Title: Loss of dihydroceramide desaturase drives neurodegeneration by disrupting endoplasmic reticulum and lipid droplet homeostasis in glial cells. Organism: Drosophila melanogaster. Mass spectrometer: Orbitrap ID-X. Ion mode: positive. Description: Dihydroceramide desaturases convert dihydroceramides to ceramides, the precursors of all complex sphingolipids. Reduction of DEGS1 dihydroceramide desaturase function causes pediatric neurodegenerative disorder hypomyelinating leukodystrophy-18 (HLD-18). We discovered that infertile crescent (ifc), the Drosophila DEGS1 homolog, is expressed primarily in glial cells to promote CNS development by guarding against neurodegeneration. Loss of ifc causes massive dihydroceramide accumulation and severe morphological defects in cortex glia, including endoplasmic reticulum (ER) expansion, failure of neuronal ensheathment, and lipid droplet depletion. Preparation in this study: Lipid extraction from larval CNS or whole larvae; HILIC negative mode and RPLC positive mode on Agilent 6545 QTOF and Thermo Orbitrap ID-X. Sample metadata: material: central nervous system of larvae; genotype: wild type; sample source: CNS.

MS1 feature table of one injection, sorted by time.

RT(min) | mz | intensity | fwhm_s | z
17.67 | 698.458 | 6.9e4 | 6 | -
17.71 | 773.625 | 1.3e5 | 8 | -
17.73 | 738.624 | 3.3e5 | 5 | 1
17.73 | 772.621 | 2.7e5 | 8 | -
17.73 | 780.671 | 9.8e4 | 5 | 1
17.73 | 715.548 | 5.7e4 | 5 | 1
17.73 | 532.439 | 1.8e5 | 6 | 1
17.73 | 515.413 | 1.4e5 | 6 | 1
17.73 | 602.518 | 8.8e4 | 5 | 1
17.75 | 537.395 | 2.0e5 | 6 | 1
17.77 | 724.473 | 4.6e4 | 11 | -
17.79 | 810.598 | 2.7e5 | 7 | 1
17.79 | 895.575 | 7.0e4 | 7 | 1
17.79 | 546.524 | 6.3e4 | 4 | -
17.80 | 661.551 | 8.2e4 | 5 | 1
17.81 | 662.572 | 3.1e5 | 5 | 1
17.81 | 655.470 | 2.5e5 | 5 | 1
17.81 | 728.546 | 1.1e5 | 5 | -
17.81 | 617.514 | 1.0e5 | 6 | 1
17.81 | 810.493 | 6.8e4 | 7 | 1
17.81 | 704.519 | 6.6e4 | 2 | -
17.81 | 1256.002 | 6.4e4 | 3 | 1
17.81 | 599.503 | 5.7e4 | 7 | 1
17.81 | 791.663 | 2.1e5 | 6 | 1
17.81 | 805.679 | 1.9e5 | 6 | -
17.81 | 924.486 | 6.2e4 | 8 | -
17.81 | 750.529 | 4.8e4 | 6 | -
17.82 | 827.483 | 5.1e4 | 7 | -
17.82 | 563.540 | 2.2e5 | 6 | 1
17.82 | 811.518 | 4.6e4 | 7 | 1
17.83 | 833.500 | 1.5e5 | 8 | 1
17.83 | 1408.109 | 1.4e5 | 4 | 1
17.83 | 902.504 | 9.3e4 | 7 | 1
17.83 | 806.682 | 9.1e4 | 7 | -
17.83 | 1430.091 | 7.1e4 | 4 | 1
17.83 | 742.514 | 7.1e4 | 5 | -
17.83 | 816.510 | 7.1e4 | 6 | -
17.83 | 946.468 | 6.2e4 | 8 | 1
17.83 | 764.497 | 5.2e4 | 7 | 1
17.83 | 1452.073 | 5.1e4 | 5 | -
17.83 | 880.522 | 4.4e4 | 7 | 1
17.83 | 918.476 | 4.4e4 | 9 | 1
17.84 | 788.512 | 9.1e4 | 7 | 1
17.86 | 577.494 | 4.7e4 | 4 | -
17.87 | 818.590 | 2.9e5 | 6 | 1
17.87 | 578.514 | 2.8e5 | 5 | 1
17.87 | 555.438 | 1.2e5 | 6 | -
17.88 | 550.483 | 1.9e5 | 5 | 1
17.88 | 556.442 | 7.9e4 | 7 | 1
17.88 | 591.510 | 6.5e4 | 5 | 1
17.88 | 840.572 | 5.9e4 | 6 | 1
17.91 | 750.541 | 6.0e4 | 6 | 1
17.94 | 546.525 | 3.2e5 | 6 | 1
17.94 | 742.536 | 1.3e5 | 6 | 1
17.94 | 586.517 | 7.8e4 | 6 | 1
17.95 | 774.253 | 7.8e4 | 6 | 1
17.95 | 242.917 | 6.9e4 | 10 | -
17.95 | 764.518 | 5.6e4 | 5 | 1
18.00 | 950.502 | 6.3e4 | 4 | 1
18.00 | 859.516 | 1.7e5 | 4 | 1
18.00 | 568.566 | 1.1e5 | 18 | -
18.00 | 842.525 | 7.5e4 | 5 | -
18.00 | 853.499 | 6.6e4 | 3 | 1
18.00 | 972.483 | 5.2e4 | 4 | 1
18.00 | 543.342 | 4.4e4 | 25 | -
18.00 | 944.491 | 4.4e4 | 4 | 1
18.01 | 581.454 | 6.5e4 | 4 | -
18.01 | 617.525 | 4.5e4 | 5 | 1
18.02 | 604.530 | 2.4e5 | 5 | 1
18.02 | 928.520 | 9.5e4 | 5 | 1
18.02 | 790.512 | 5.9e4 | 5 | 1
18.02 | 837.533 | 5.6e4 | 5 | 1
18.02 | 1482.122 | 1.8e5 | 4 | 1
18.02 | 576.499 | 1.5e5 | 5 | 1
18.02 | 814.526 | 1.2e5 | 6 | -
18.02 | 836.508 | 1.0e5 | 5 | 1
18.02 | 603.510 | 5.0e4 | 6 | -
18.02 | 569.570 | 4.4e4 | 16 | -
18.03 | 906.538 | 6.1e4 | 6 | 1
18.03 | 749.546 | 4.8e4 | 7 | -
18.04 | 768.530 | 1.3e5 | 6 | -
18.04 | 815.530 | 4.9e4 | 6 | 1
18.04 | 731.609 | 4.3e4 | 4 | -
18.05 | 774.611 | 9.6e4 | 6 | 1
18.05 | 803.663 | 6.8e4 | 6 | 1
18.05 | 1479.628 | 6.3e4 | 3 | 2
18.06 | 1487.125 | 6.2e4 | 3 | 2
18.06 | 769.533 | 5.7e4 | 5 | -
18.06 | 1131.328 | 5.1e4 | 4 | -
18.07 | 1498.116 | 2.8e5 | 5 | 1
18.07 | 1498.615 | 7.2e4 | 4 | 1
18.07 | 758.046 | 6.8e4 | 2 | -
18.07 | 787.604 | 6.0e4 | 7 | -
18.07 | 756.590 | 4.4e4 | 5 | 1
18.07 | 784.585 | 6.7e4 | 9 | 1
18.07 | 815.635 | 6.3e4 | 6 | 1
18.08 | 790.606 | 1.0e5 | 5 | 1
18.08 | 502.316 | 5.7e4 | 18 | 1
18.09 | 830.521 | 2.0e5 | 6 | -
18.09 | 747.603 | 7.7e4 | 6 | -
18.09 | 1495.621 | 5.7e4 | 5 | 2
18.09 | 671.522 | 1.1e5 | 5 | 1
18.09 | 814.632 | 1.1e5 | 6 | -
18.09 | 922.533 | 7.8e4 | 8 | 1
18.09 | 804.623 | 6.4e4 | 5 | -
18.10 | 819.658 | 7.9e4 | 5 | 1
18.10 | 1130.826 | 4.9e4 | 5 | -
18.10 | 750.660 | 6.9e4 | 5 | 1
18.11 | 784.524 | 2.0e5 | 6 | 1
18.11 | 945.518 | 4.6e4 | 8 | -
18.11 | 1138.323 | 4.4e4 | 3 | -
18.11 | 1464.154 | 4.3e4 | 3 | -
18.12 | 791.536 | 2.8e5 | 8 | 1
18.12 | 831.522 | 9.7e4 | 10 | -
18.12 | 736.645 | 1.6e5 | 5 | 1
18.13 | 694.598 | 3.2e5 | 6 | 1
18.14 | 852.503 | 1.0e5 | 8 | -
18.14 | 739.573 | 6.8e4 | 8 | 1
18.14 | 875.510 | 1.7e5 | 6 | 1
18.14 | 944.514 | 9.3e4 | 7 | -
18.14 | 966.496 | 6.9e4 | 5 | 1
18.14 | 847.511 | 6.8e4 | 8 | -
18.14 | 806.507 | 6.2e4 | 7 | -
18.14 | 732.552 | 5.7e4 | 10 | -
18.15 | 853.529 | 1.0e5 | 6 | 1
18.15 | 858.520 | 8.2e4 | 7 | -
18.15 | 869.494 | 5.3e4 | 9 | 1
18.15 | 988.478 | 5.2e4 | 6 | 1
18.15 | 232.116 | 5.0e4 | 9 | -
18.17 | 772.585 | 1.9e5 | 8 | 1
18.17 | 1155.970 | 9.8e4 | 5 | -
18.18 | 612.556 | 8.8e4 | 4 | 1
18.19 | 605.454 | 8.5e4 | 4 | 1
18.19 | 1156.973 | 7.4e4 | 4 | 1
18.19 | 674.458 | 6.9e4 | 6 | -
18.20 | 651.451 | 4.5e4 | 5 | -
18.22 | 584.525 | 2.1e5 | 6 | 1
18.22 | 549.488 | 6.4e4 | 6 | 1
18.22 | 657.468 | 5.1e4 | 6 | 1
18.31 | 808.619 | 7.1e4 | 6 | 1
18.32 | 1398.988 | 1.9e5 | 5 | 1
18.32 | 1342.925 | 1.7e5 | 4 | 1
18.32 | 701.410 | 1.6e5 | 6 | 1
18.32 | 773.538 | 1.5e5 | 8 | -
18.32 | 1347.881 | 5.6e4 | 5 | 1
18.32 | 780.569 | 1.0e5 | 6 | 1
18.32 | 792.605 | 8.8e4 | 5 | -
18.32 | 607.391 | 6.4e4 | 5 | 1
18.32 | 777.569 | 6.0e4 | 6 | -
18.32 | 802.573 | 6.0e4 | 4 | 1
18.33 | 722.527 | 1.3e5 | 6 | 1
18.33 | 807.616 | 1.3e5 | 7 | -
18.33 | 887.654 | 7.7e4 | 7 | 1
18.34 | 687.442 | 1.6e5 | 7 | -
18.34 | 718.574 | 9.3e4 | 4 | 1
18.34 | 1277.942 | 7.9e4 | 6 | 1
18.34 | 720.511 | 6.7e4 | 6 | -
18.34 | 1369.936 | 6.4e4 | 3 | -
18.34 | 694.496 | 5.3e4 | 6 | -
18.34 | 794.585 | 5.2e4 | 5 | 1
18.34 | 765.610 | 6.5e4 | 5 | -
18.35 | 801.569 | 8.8e4 | 6 | -
18.37 | 1099.317 | 2.7e5 | 6 | 1
18.37 | 1113.333 | 1.0e5 | 5 | 1
18.37 | 794.567 | 7.1e4 | 7 | -
18.37 | 1116.332 | 6.7e4 | 6 | 1
18.37 | 1072.307 | 3.2e5 | 5 | 1
18.37 | 793.608 | 5.6e4 | 6 | -
18.39 | 1115.333 | 1.2e5 | 5 | -
18.40 | 843.695 | 8.4e4 | 6 | 1
18.40 | 885.532 | 7.2e4 | 5 | 1
18.41 | 800.554 | 2.3e5 | 6 | 1
18.41 | 857.710 | 6.5e4 | 6 | 1
18.41 | 1102.340 | 5.1e4 | 5 | 1
18.41 | 1208.001 | 9.6e4 | 5 | 1
18.41 | 313.274 | 4.4e4 | 7 | -
18.42 | 631.470 | 2.0e5 | 5 | 1
18.42 | 673.455 | 6.0e4 | 11 | -
18.42 | 700.473 | 1.2e5 | 11 | 1
18.43 | 575.503 | 1.2e5 | 6 | 1
18.43 | 677.466 | 6.9e4 | 11 | 1
18.43 | 745.455 | 4.9e4 | 7 | -
18.44 | 653.656 | 3.3e5 | 5 | -
18.44 | 638.572 | 1.4e5 | 4 | 1
18.44 | 1181.038 | 7.2e4 | 4 | 1
18.44 | 610.588 | 1.4e5 | 5 | 1
18.44 | 611.608 | 1.0e5 | 4 | 1
18.44 | 813.441 | 5.0e4 | 10 | 1
18.45 | 667.671 | 2.0e5 | 5 | 1
18.45 | 624.604 | 1.2e5 | 5 | 1
18.46 | 654.659 | 1.6e5 | 5 | 1
18.46 | 639.640 | 4.4e4 | 5 | 1
18.48 | 938.285 | 6.0e4 | 5 | 1
18.52 | 774.637 | 7.4e4 | 9 | -
18.56 | 768.551 | 2.5e5 | 1 | 1
18.56 | 553.390 | 2.3e5 | 2 | -
18.56 | 550.629 | 2.0e5 | 3 | 1
18.56 | 726.489 | 1.6e5 | 6 | 1
18.56 | 764.520 | 1.5e5 | 2 | -
18.56 | 1260.033 | 1.3e5 | 2 | 1
